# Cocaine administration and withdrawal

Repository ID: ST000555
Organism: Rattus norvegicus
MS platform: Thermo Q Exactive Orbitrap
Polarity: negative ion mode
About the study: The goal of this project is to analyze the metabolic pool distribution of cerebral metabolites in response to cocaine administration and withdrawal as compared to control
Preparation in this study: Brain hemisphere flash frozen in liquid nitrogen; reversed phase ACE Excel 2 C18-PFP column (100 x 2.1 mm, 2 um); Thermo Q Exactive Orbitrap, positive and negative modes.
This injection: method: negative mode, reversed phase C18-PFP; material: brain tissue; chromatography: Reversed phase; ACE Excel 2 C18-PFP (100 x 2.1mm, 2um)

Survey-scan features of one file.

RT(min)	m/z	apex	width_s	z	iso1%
6.10	932.9	6.9e3	7	-	-
6.10	966.8	6.7e3	6	-	-
6.10	690.6	6.3e3	6	-	-
6.10	880.7	6.2e3	5	-	-
6.10	616.5	5.9e3	5	-	-
6.10	498.5	5.6e3	4	-	-
6.10	493.6	5.2e3	11	-	-
6.11	978.8	2.8e4	8	-	-
6.11	362.5	1.2e4	3	-	-
6.11	522.6	1.2e4	9	-	-
6.11	778.3	1.2e4	4	-	-
6.11	302.4	1.2e4	9	-	-
6.11	928.0	1.2e4	3	-	-
6.11	593.6	8.1e3	7	-	-
6.11	357.2	7.0e3	4	-	-
6.11	916.4	6.9e3	8	-	-
6.11	808.5	6.7e3	5	-	-
6.11	954.9	6.5e3	3	-	-
6.11	609.3	6.0e3	5	-	-
6.11	615.4	5.8e3	3	-	-
6.11	437.5	5.4e3	10	-	-
6.12	888.6	1.2e4	14	-	-
6.12	824.3	1.1e4	3	-	-
6.12	373.3	9.7e3	5	-	-
6.12	674.6	8.9e3	4	-	-
6.12	753.5	8.8e3	3	-	-
6.12	911.1	8.3e3	9	-	-
6.12	901.8	7.1e3	4	-	-
6.12	451.6	6.8e3	3	-	-
6.12	918.6	6.4e3	3	-	-
6.12	400.9	6.0e3	3	-	-
6.12	613.3	5.9e3	10	-	-
6.12	885.3	2.0e4	11	-	-
6.12	671.6	1.8e4	5	-	-
6.12	791.7	1.7e4	3	-	-
6.12	352.4	1.5e4	5	-	-
6.12	889.5	1.3e4	3	-	-
6.12	856.1	1.1e4	4	-	-
6.12	675.4	1.0e4	8	-	-
6.12	701.6	9.1e3	4	-	-
6.12	941.9	8.5e3	5	-	-
6.12	909.1	8.0e3	7	-	-
6.12	599.2	7.3e3	6	-	-
6.12	879.1	6.5e3	4	-	-
6.12	639.2	6.5e3	6	-	-
6.12	669.3	5.7e3	10	-	-
6.12	836.5	5.4e3	5	-	-
6.13	616.8	7.1e3	4	-	-
6.13	937.1	6.6e3	6	-	-
6.14	979.6	1.5e4	6	-	-
6.14	916.6	1.4e4	4	-	-
6.14	805.3	1.2e4	6	1	81
6.14	834.7	1.1e4	4	-	-
6.14	592.7	1.0e4	8	-	-
6.14	523.5	9.0e3	6	-	-
6.14	881.6	8.7e3	5	-	-
6.14	819.3	8.5e3	10	-	-
6.14	786.4	6.3e3	5	-	-
6.14	787.5	5.9e3	4	-	-
6.14	977.6	5.7e3	3	-	-
6.14	982.0	5.4e3	7	1	49
6.14	507.6	5.2e3	4	-	-
6.15	925.8	3.5e4	5	1	58
6.15	632.9	3.1e4	11	-	-
6.15	654.4	2.8e4	22	-	-
6.15	393.3	2.0e4	3	1	25
6.15	722.6	1.2e4	7	-	-
6.15	397.2	1.0e4	3	-	-
6.15	465.5	9.2e3	7	-	-
6.15	685.2	7.3e3	3	-	-
6.15	749.5	5.9e3	3	-	-
6.15	287.3	5.8e3	9	-	-
6.15	728.8	5.4e3	4	-	-
6.15	904.2	1.9e4	6	-	-
6.15	951.2	1.5e4	2	-	-
6.15	943.2	1.4e4	8	-	-
6.15	892.2	1.2e4	2	-	-
6.15	793.6	1.1e4	3	-	-
6.15	801.6	9.4e3	4	-	-
6.15	308.4	8.3e3	4	-	-
6.15	325.2	8.2e3	6	-	-
6.15	601.6	5.9e3	11	-	-
6.15	585.3	5.9e3	4	-	-
6.15	918.1	5.9e3	6	-	-
6.15	878.3	5.5e3	3	-	-
6.15	729.6	5.1e3	7	-	-
6.16	379.1	2.0e4	2	-	-
6.16	658.0	1.7e4	6	-	-
6.16	936.1	1.6e4	3	-	-
6.16	422.6	1.5e4	3	-	-
6.16	891.6	1.5e4	5	-	-
6.16	423.6	1.2e4	4	-	-
6.16	981.3	1.1e4	4	-	-
6.16	829.6	1.1e4	4	-	-
6.16	842.2	1.1e4	9	-	-
6.16	980.1	9.5e3	8	-	-
6.16	612.5	8.1e3	4	-	-
6.16	681.5	7.5e3	5	-	-
6.16	644.1	7.5e3	4	-	-
6.16	666.6	6.8e3	5	-	-
6.16	772.0	6.6e3	5	-	-
6.17	715.7	2.6e4	8	-	-
6.17	392.5	1.4e4	2	-	-
6.17	758.9	1.4e4	4	-	-
6.17	909.7	1.1e4	4	-	-
6.17	396.3	7.5e3	4	-	-
6.17	784.1	1.7e4	8	1	59
6.17	535.8	1.3e4	1	-	-
6.17	683.6	1.2e4	4	-	-
6.17	888.2	1.1e4	4	-	-
6.17	723.6	1.0e4	6	-	-
6.17	724.6	8.6e3	3	-	-
6.17	905.5	8.4e3	7	-	-
6.17	948.1	5.9e3	5	-	-
6.18	864.2	2.2e4	7	-	-
6.18	673.5	1.4e4	4	1	70
6.18	711.8	1.3e4	3	-	-
6.18	989.9	8.6e3	9	1	70
6.18	596.4	7.8e3	5	-	-
6.18	725.8	7.1e3	4	-	-
6.18	763.8	6.9e3	6	-	-
6.18	900.1	6.8e3	4	-	-
6.18	608.1	5.3e3	5	-	-
6.18	327.2	5.2e3	4	-	-
6.19	441.3	3.0e4	2	1	29
6.19	425.3	2.5e4	2	1	31
6.19	866.1	1.1e4	6	-	-
6.19	713.5	1.0e4	3	-	-
6.19	855.3	8.8e3	4	-	-
6.19	563.6	8.4e3	4	-	-
6.19	777.9	6.9e3	6	-	-
6.19	482.4	6.4e3	5	-	-
6.19	769.8	6.1e3	3	-	-
6.19	787.8	6.0e3	3	-	-
6.19	914.0	5.9e3	12	-	-
6.19	583.5	5.6e3	6	-	-
6.19	733.6	5.3e3	6	-	-
6.20	689.7	2.2e4	7	-	-
6.20	810.2	1.7e4	7	1	41
6.20	792.5	1.5e4	5	1	47
6.20	770.8	1.2e4	5	1	43
6.20	710.5	1.2e4	3	-	-
6.20	947.0	7.4e3	2	-	-
6.20	479.6	6.3e3	6	-	-
6.20	582.6	6.0e3	9	-	-
6.20	716.6	3.5e4	11	-	-
6.20	891.2	1.6e4	6	1	66
6.20	907.5	1.2e4	6	1	86
6.20	936.4	7.8e3	2	1	41
6.20	843.2	7.8e3	6	-	-
6.20	878.6	7.3e3	5	-	-
6.20	672.4	6.3e3	4	-	-
6.20	564.5	5.3e3	4	-	-
6.21	719.6	1.5e4	8	-	-
6.21	904.9	1.4e4	3	-	-
6.21	712.6	1.4e4	7	-	-
6.21	398.3	9.4e3	3	-	-
6.21	709.4	8.9e3	11	-	-
6.21	895.6	7.5e3	2	-	-
6.21	643.2	7.3e3	3	-	-
6.21	808.6	7.2e3	5	1	80
6.21	825.2	6.5e3	4	-	-
6.21	781.6	6.2e3	8	-	-
6.21	851.0	6.0e3	5	-	-
6.21	756.7	5.4e3	3	-	-
6.21	855.6	5.4e3	5	-	-
6.21	815.2	5.2e3	7	-	-
6.22	952.9	3.6e4	7	-	-
6.22	931.9	2.9e4	11	-	-
6.22	354.9	2.7e4	3	-	-
6.22	398.9	2.6e4	2	1	20
6.22	902.6	2.1e4	5	1	67
6.22	562.5	1.5e4	3	-	-
6.22	886.2	1.3e4	11	1	69
6.22	897.2	1.3e4	7	-	-
6.22	329.5	1.2e4	3	-	-
6.22	914.9	1.1e4	5	-	-
6.22	864.8	1.1e4	5	-	-
6.22	663.1	1.1e4	5	-	-
6.22	785.8	1.1e4	6	-	-
6.22	796.3	9.6e3	5	-	-
6.22	914.2	7.8e3	3	-	-
6.22	205.1	7.4e3	4	-	-
6.22	752.9	7.3e3	9	1	74
6.22	823.7	7.3e3	5	-	-
6.22	322.4	7.1e3	5	1	35
6.22	780.8	5.9e3	3	-	-
6.22	631.9	5.6e3	5	-	-
6.23	867.2	2.1e4	5	-	-
6.23	910.1	2.0e4	9	-	-
6.23	721.6	1.8e4	7	-	-
6.23	844.4	1.6e4	13	-	-
6.23	950.9	1.5e4	5	-	-
6.23	939.0	1.2e4	4	-	-
6.23	979.9	7.9e3	3	-	-
6.23	650.0	7.5e3	2	-	-
6.23	879.6	7.2e3	4	-	-
6.23	770.4	6.5e3	4	-	-
6.23	656.7	6.3e3	2	-	-
6.23	766.7	6.0e3	2	-	-
6.23	899.0	5.7e3	5	-	-
6.23	868.1	3.6e4	4	-	-
6.23	720.6	2.2e4	7	-	-
6.23	328.9	1.8e4	3	-	-
6.23	910.5	1.7e4	3	1	47
6.23	927.8	1.4e4	4	-	-
6.23	821.1	1.3e4	2	-	-
6.23	915.6	7.3e3	6	-	-
6.23	826.4	6.9e3	3	-	-
6.23	921.1	6.8e3	3	-	-
6.23	992.0	6.6e3	3	-	-
6.23	828.5	5.7e3	3	-	-
6.23	949.2	5.7e3	5	-	-
6.24	896.2	2.8e4	8	-	-
6.24	953.9	2.4e4	3	1	22
6.24	949.9	1.3e4	4	-	-
6.24	943.4	1.1e4	2	-	-
6.24	887.4	1.1e4	6	-	-
6.24	803.9	1.1e4	4	-	-
6.24	957.8	9.9e3	3	1	69
6.24	857.5	8.5e3	7	-	-
6.24	932.8	8.5e3	7	-	-
6.24	340.5	6.6e3	2	-	-
6.24	799.4	5.6e3	4	-	-
6.24	962.0	5.2e3	2	1	82
6.25	992.9	1.3e4	2	1	57
6.25	339.4	1.1e4	4	-	-
6.25	370.5	9.5e3	2	-	-
6.25	880.1	9.0e3	2	-	-
6.25	965.3	8.9e3	4	1	42
6.25	973.3	8.8e3	4	-	-
6.25	906.6	8.4e3	5	-	-
6.25	987.8	8.1e3	6	1	63
6.25	835.6	7.8e3	5	-	-
6.25	994.8	7.5e3	4	-	-
6.25	853.8	6.2e3	5	-	-
6.25	980.8	6.1e3	7	-	-
6.25	990.3	6.0e3	2	-	-
6.25	972.4	5.9e3	4	-	-
6.25	976.8	5.7e3	4	-	-
6.26	272.8	2.4e4	5	-	-
6.26	166.9	1.5e4	6	-	-
6.26	184.9	1.4e4	6	-	-
6.26	286.9	1.4e4	7	1	13
6.26	264.7	9.4e3	4	-	-
6.26	959.9	8.8e3	3	-	-
6.26	498.7	7.1e3	5	-	-
6.26	840.2	7.1e3	3	-	-
6.26	996.9	6.6e3	4	-	-
6.26	768.6	5.3e3	4	-	-
6.26	986.2	5.1e3	3	-	-
6.27	440.6	2.5e4	4	-	-
6.27	356.7	2.4e4	5	1	14
6.27	334.8	2.3e4	4	1	8
6.27	189.0	1.2e4	5	1	21
6.27	612.9	1.2e4	4	-	-
6.27	454.6	9.2e3	3	-	-
6.27	199.1	8.9e3	8	1	13
6.27	590.7	8.6e3	4	-	-
6.27	295.0	8.5e3	3	-	-
6.27	367.4	7.3e3	5	-	-
6.27	940.4	5.2e3	3	1	81
6.27	484.6	2.9e4	4	1	8
6.27	228.9	1.4e4	6	-	-
6.27	824.8	1.2e4	3	-	-
6.27	590.4	7.7e3	6	-	-
6.27	348.6	6.1e3	7	-	-
6.28	250.7	1.5e4	5	-	-
6.28	370.8	1.4e4	6	-	-
6.28	378.7	1.3e4	4	-	-
6.29	101.0	1.0e4	11	-	-
6.29	206.8	5.8e3	7	-	-
6.30	436.9	8.4e3	4	-	-
6.31	145.0	7.7e3	8	-	-
6.31	416.8	5.6e3	5	1	43
6.31	356.0	5.2e3	6	-	-
6.33	266.9	5.5e3	6	-	-
6.34	350.7	7.2e3	6	1	22
6.42	95.0	1.2e4	25	-	-
6.43	155.0	5.5e3	15	-	-
